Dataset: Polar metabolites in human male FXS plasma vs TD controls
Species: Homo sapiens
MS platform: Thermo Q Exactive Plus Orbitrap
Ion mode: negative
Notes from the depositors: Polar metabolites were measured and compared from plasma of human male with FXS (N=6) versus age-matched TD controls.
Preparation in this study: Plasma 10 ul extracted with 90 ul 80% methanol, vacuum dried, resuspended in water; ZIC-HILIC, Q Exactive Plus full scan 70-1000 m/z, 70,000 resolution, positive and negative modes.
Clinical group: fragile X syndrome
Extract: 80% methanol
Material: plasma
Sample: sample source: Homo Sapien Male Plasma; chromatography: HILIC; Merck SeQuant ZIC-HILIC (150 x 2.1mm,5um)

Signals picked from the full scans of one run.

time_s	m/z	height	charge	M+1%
84	153.066	8.8e4	-	-
84	76.987	8.5e4	-	-
84	154.086	7.9e4	-	-
84	139.014	7.1e4	-	-
84	127.014	6.6e4	-	-
86	156.943	1.3e5	-	-
86	126.029	9.6e4	-	-
86	139.974	8.0e4	-	-
86	112.003	7.5e4	-	-
86	187.006	7.1e4	-	-
87	210.931	1.2e5	-	-
87	134.972	8.4e4	-	-
89	130.050	1.0e5	-	-
90	215.068	9.3e4	-	-
92	106.036	1.2e5	-	-
92	95.013	8.9e4	-	-
92	157.086	8.1e4	-	-
92	192.077	7.7e4	-	-
93	168.049	7.2e4	-	-
94	123.066	9.9e4	-	-
94	181.051	9.0e4	-	-
94	124.059	7.7e4	-	-
94	134.972	7.3e4	-	-
96	100.984	1.1e5	-	-
96	219.088	9.6e4	-	-
96	188.082	6.9e4	-	-
96	167.045	6.7e4	-	-
97	139.006	1.4e5	-	-
97	131.043	1.4e5	-	-
97	100.998	1.3e5	-	-
97	96.984	1.2e5	-	-
97	132.039	1.2e5	-	-
97	160.070	9.0e4	-	-
97	149.082	7.9e4	-	-
99	101.060	1.8e5	-	-
99	131.060	9.2e4	-	-
99	215.057	9.0e4	-	-
99	197.057	7.1e4	-	-
102	141.029	1.1e5	-	-
102	126.030	8.9e4	-	-
103	84.027	1.9e5	-	-
103	139.014	1.1e5	-	-
103	96.044	1.1e5	-	-
103	122.054	1.0e5	-	-
103	149.993	9.4e4	-	-
103	155.045	9.1e4	-	-
103	180.041	9.0e4	-	-
103	144.066	7.5e4	-	-
103	151.070	6.9e4	-	-
105	72.008	7.7e4	-	-
105	175.025	7.3e4	-	-
105	639.270	9.3e4	-	-
106	509.331	2.9e5	1	30
106	495.316	1.7e5	1	31
106	280.242	1.4e5	-	-
106	505.337	1.3e5	-	-
106	165.066	9.4e4	-	-
106	493.336	8.7e4	-	-
106	513.166	8.0e4	-	-
106	84.942	7.6e4	-	-
106	332.676	6.7e4	-	-
106	499.150	1.2e5	-	-
106	634.297	7.2e4	-	-
106	479.320	7.0e4	-	-
108	498.931	3.7e5	-	-
108	584.300	2.9e5	-	-
108	534.303	2.7e5	-	-
108	479.284	2.3e5	1	36
108	417.210	1.7e5	-	-
108	433.215	1.4e5	-	-
108	309.174	1.4e5	-	-
108	381.374	1.2e5	-	-
108	395.389	1.1e5	-	-
108	353.201	9.0e4	-	-
108	421.227	8.6e4	-	-
109	277.719	7.1e5	-	-
109	279.735	5.2e5	-	-
109	264.210	4.8e5	-	-
109	529.426	3.9e5	-	-
109	833.519	3.3e5	-	-
109	274.724	3.0e5	-	-
109	857.520	2.8e5	-	-
109	484.306	2.4e5	-	-
109	489.278	1.9e5	-	-
109	280.743	1.7e5	-	-
109	276.210	1.6e5	-	-
109	409.369	1.1e5	-	-
109	285.717	1.1e5	-	-
109	539.100	1.1e5	-	-
109	433.140	1.1e5	-	-
109	504.414	1.0e5	-	-
109	662.443	8.7e4	-	-
109	279.164	8.4e4	-	-
109	551.469	3.3e5	-	-
109	547.437	2.4e5	-	-
109	353.342	2.1e5	-	-
109	365.343	2.0e5	-	-
109	477.396	1.9e5	-	-
109	252.210	1.9e5	-	-
109	580.503	1.7e5	-	-
109	321.174	1.6e5	-	-
109	418.973	9.2e4	-	-
110	521.422	6.8e5	-	-
110	549.453	6.4e5	-	-
110	294.220	4.1e5	2	48
110	273.215	3.9e5	-	-
110	561.489	3.5e5	-	-
110	605.407	2.8e5	-	-
110	282.220	2.8e5	-	-
110	266.225	2.5e5	-	-
110	315.254	2.3e5	-	-
110	515.410	1.7e5	-	-
110	378.123	1.4e5	-	-
111	260.207	8.1e5	-	-
111	250.194	7.3e5	2	44
111	269.714	4.5e5	-	-
111	331.264	4.5e5	-	-
111	591.390	3.6e5	1	40
111	589.448	2.8e5	1	53
111	306.252	2.7e5	-	-
112	274.223	7.7e5	-	-
112	295.729	6.9e5	-	-
112	244.908	6.8e5	-	-
112	246.905	6.0e5	-	-
112	260.708	5.3e5	-	-
112	275.230	3.8e5	2	45
112	308.268	3.2e5	-	-
112	238.194	3.0e5	-	-
112	248.902	2.7e5	-	-
112	437.364	1.9e5	-	-
112	247.199	7.1e5	2	31
112	295.264	6.9e5	-	-
112	236.178	6.1e5	-	-
112	473.364	5.3e5	-	-
112	578.487	5.0e5	-	-
112	289.246	4.8e5	-	-
112	265.217	3.8e5	-	-
112	285.215	3.2e5	-	-
112	522.425	3.1e5	-	-
112	435.348	2.9e5	-	-
112	550.456	2.7e5	-	-
112	499.380	2.7e5	-	-
112	439.379	2.0e5	-	-
112	395.190	2.0e5	-	-
112	264.711	2.0e5	-	-
112	607.458	1.9e5	-	-
113	495.406	6.7e5	1	41
113	397.205	6.5e5	-	-
113	249.186	6.4e5	-	-
113	223.672	6.3e5	-	-
113	70.312	4.3e5	-	-
113	165.040	4.2e5	-	-
113	257.183	4.0e5	-	-
113	503.411	3.9e5	-	-
113	236.680	3.7e5	-	-
113	97.180	3.2e5	-	-
113	210.162	3.2e5	-	-
113	272.231	3.1e5	-	-
113	360.077	2.9e5	-	-
113	447.134	2.6e5	-	-
113	441.395	1.6e5	-	-
113	491.375	6.6e5	-	-
113	592.467	5.5e5	-	-
113	579.500	4.0e5	-	-
113	421.333	3.8e5	-	-
113	567.463	3.6e5	-	-
113	518.393	2.7e5	-	-
113	507.369	2.4e5	-	-
113	565.447	2.3e5	-	-
114	298.246	7.4e5	-	-
114	171.102	6.5e5	-	-
114	868.570	6.4e5	-	-
114	275.202	6.4e5	-	-
114	299.259	6.3e5	-	-
114	187.062	6.3e5	-	-
114	172.062	6.1e5	-	-
114	173.046	5.7e5	-	-
114	133.040	5.7e5	-	-
114	461.328	5.4e5	-	-
114	149.046	5.4e5	-	-
114	190.073	5.4e5	-	-
114	210.078	5.3e5	-	-
114	870.586	5.0e5	-	-
114	183.067	4.9e5	-	-
114	258.693	4.8e5	-	-
114	219.167	4.5e5	-	-
114	116.024	4.5e5	-	-
114	237.186	4.2e5	-	-
114	229.054	4.2e5	-	-
114	259.701	4.0e5	-	-
114	816.541	3.8e5	-	-
114	261.215	3.6e5	-	-
114	200.093	3.4e5	-	-
114	200.057	3.4e5	-	-
114	240.173	3.4e5	-	-
114	254.189	3.3e5	-	-
114	151.050	3.3e5	-	-
114	282.721	3.2e5	-	-
114	239.060	2.7e5	-	-
114	312.231	2.7e5	-	-
114	309.207	2.6e5	-	-
114	147.030	2.4e5	-	-
114	223.028	2.3e5	-	-
114	287.223	2.3e5	-	-
114	279.614	2.1e5	-	-
114	533.385	2.0e5	-	-
115	245.183	7.5e5	-	-
115	224.178	7.5e5	2	39
115	221.154	6.7e5	-	-
115	446.336	6.4e5	-	-
115	425.364	5.4e5	-	-
115	244.175	5.2e5	2	43
115	511.401	4.9e5	-	-
115	443.317	4.5e5	-	-
115	433.332	2.9e5	-	-
115	451.343	2.6e5	-	-
115	695.466	2.6e5	-	-
115	515.374	2.6e5	-	-
115	474.367	2.3e5	-	-
115	279.083	1.7e5	-	-
115	551.396	1.3e5	-	-
116	146.071	7.8e5	-	-
116	267.197	6.3e5	-	-
116	867.560	6.1e5	-	-
116	840.540	5.5e5	-	-
116	184.062	5.5e5	-	-
116	286.215	5.5e5	-	-
116	293.212	5.4e5	-	-
116	160.051	5.4e5	-	-
116	119.024	5.3e5	-	-
116	255.197	5.2e5	-	-
116	239.165	5.2e5	-	-
116	225.089	5.1e5	-	-
116	158.071	4.6e5	-	-
116	239.202	4.6e5	-	-
116	535.401	4.4e5	-	-
116	216.088	4.2e5	-	-
116	174.076	4.0e5	-	-
116	156.056	4.0e5	-	-
116	119.060	3.6e5	-	-
116	209.154	3.5e5	-	-
116	315.254	3.4e5	-	-
116	698.487	3.1e5	-	-
116	419.317	3.0e5	-	-
116	255.101	3.0e5	-	-
116	235.170	2.9e5	-	-
116	239.105	2.7e5	-	-
116	281.214	2.7e5	-	-
116	185.082	2.6e5	-	-
116	224.094	2.5e5	-	-
116	545.421	2.4e5	-	-
116	284.259	2.3e5	-	-
116	492.378	2.2e5	-	-
116	311.223	7.8e5	-	-
116	241.181	5.9e5	-	-
116	489.359	5.5e5	-	-
116	338.234	5.2e5	-	-
116	483.370	5.2e5	-	-
116	439.343	4.4e5	-	-
116	220.941	3.9e5	-	-
116	247.170	3.5e5	-	-
116	509.385	3.2e5	-	-
116	230.160	3.2e5	-	-
116	398.209	2.9e5	-	-
116	285.207	2.9e5	-	-
116	423.348	1.8e5	-	-
116	482.357	1.5e5	-	-
117	213.185	4.8e5	-	-
117	792.540	3.2e5	-	-
117	871.590	2.8e5	-	-
117	163.075	2.4e5	-	-
117	222.938	2.3e5	-	-
117	237.149	1.9e5	-	-
117	477.395	1.5e5	-	-
118	697.482	4.2e5	-	-
118	238.579	4.0e5	-	-
118	475.379	3.3e5	-	-
118	417.301	2.3e5	-	-
118	394.127	1.7e5	-	-
119	371.190	6.2e5	1	26
119	205.159	5.4e5	-	-
119	821.575	5.1e5	-	-
119	437.327	5.0e5	1	31
119	100.039	4.9e5	-	-
119	211.170	4.2e5	-	-
119	241.072	3.8e5	-	-
119	449.328	1.7e5	-	-
119	99.007	1.5e5	-	-
119	481.354	5.1e5	-	-
119	256.974	4.1e5	-	-
119	435.312	2.7e5	-	-
119	453.359	1.9e5	-	-
119	490.362	1.9e5	-	-
119	236.096	1.4e5	-	-
119	455.338	1.0e5	-	-
120	391.285	5.8e5	-	-
120	383.153	5.5e5	-	-
120	195.138	5.3e5	-	-
120	182.130	4.7e5	-	-
120	269.139	4.5e5	-	-
120	479.338	3.3e5	-	-
120	761.546	3.3e5	-	-
120	453.323	3.2e5	-	-
120	211.133	1.9e5	-	-
120	255.631	1.6e5	-	-
120	471.348	8.9e4	-	-
120	500.154	8.3e4	-	-
120	413.200	7.6e5	-	-
120	365.270	5.5e5	1	29
120	352.086	2.3e5	-	-
120	245.067	2.0e5	-	-
120	485.385	1.9e5	-	-
120	505.354	1.8e5	-	-
120	477.322	1.7e5	-	-
120	407.280	1.7e5	-	-
120	266.189	1.5e5	-	-
120	617.475	1.3e5	-	-
120	615.459	1.1e5	-	-
120	531.442	1.1e5	-	-
120	462.331	9.7e4	-	-
120	510.253	9.4e4	-	-
122	213.022	8.2e5	-	-
122	183.138	4.8e5	-	-
122	256.101	4.7e5	-	-
122	185.154	3.6e5	-	-
122	735.531	2.6e5	-	-
122	415.322	2.6e5	1	29
122	848.595	2.3e5	-	-
122	481.281	1.7e5	-	-
122	83.012	1.6e5	-	-
122	429.301	7.0e5	1	34
122	542.165	3.9e5	1	22
122	253.145	1.8e5	-	-
122	319.264	1.6e5	-	-
122	363.254	1.4e5	-	-
122	454.325	1.4e5	-	-
122	425.327	1.2e5	-	-
122	349.002	1.1e5	-	-
122	384.156	1.0e5	-	-
122	444.320	7.0e4	-	-
123	763.562	4.8e5	1	39
123	193.123	4.2e5	-	-
123	185.118	3.7e5	-	-
123	226.157	1.4e5	-	-
123	114.055	1.2e5	-	-
123	514.133	5.6e5	1	26
123	486.138	4.5e5	1	29
123	313.120	2.6e5	-	-
123	614.456	2.6e5	-	-
123	621.304	9.5e4	-	-
123	285.207	7.5e4	-	-
124	157.086	3.1e5	-	-
124	616.471	3.0e5	-	-
124	187.133	2.8e5	-	-
124	201.022	2.4e5	-	-
124	213.149	1.8e5	-	-
124	253.018	1.4e5	-	-
124	225.149	7.2e4	-	-
125	599.320	1.8e5	-	-
125	327.254	7.3e4	-	-
126	193.035	5.9e5	-	-
126	253.108	2.3e5	-	-
126	232.994	2.1e5	-	-
126	255.924	7.4e4	-	-
126	619.289	5.1e5	1	28
126	595.289	3.6e5	-	-
126	526.295	2.6e5	1	34
126	502.296	2.4e5	-	-
126	229.017	8.7e4	-	-
127	449.254	3.4e5	1	45
127	225.571	2.5e5	-	-
127	183.102	2.4e5	-	-
127	149.096	1.9e5	-	-
127	223.007	5.3e5	-	-
127	485.107	4.8e5	-	-
127	498.263	4.2e5	1	25
127	508.341	2.8e5	-	-
127	387.185	2.6e5	-	-
127	496.281	1.8e5	-	-
127	243.100	1.7e5	-	-
127	523.361	1.6e5	-	-
127	498.290	1.5e5	-	-
127	251.105	1.4e5	-	-
127	490.295	1.3e5	-	-
127	464.315	1.3e5	-	-
127	642.487	1.0e5	-	-
127	221.081	9.9e4	-	-
127	333.008	8.7e4	-	-
127	485.267	8.4e4	-	-
127	528.310	7.2e4	-	-
127	544.341	6.9e4	-	-
129	165.040	5.6e5	-	-
129	146.035	5.2e5	-	-
129	133.040	4.7e5	-	-
129	225.059	4.4e5	-	-
129	160.051	4.3e5	-	-
129	158.046	4.2e5	-	-
129	164.046	3.9e5	-	-
129	200.093	3.7e5	-	-
129	150.030	3.6e5	-	-
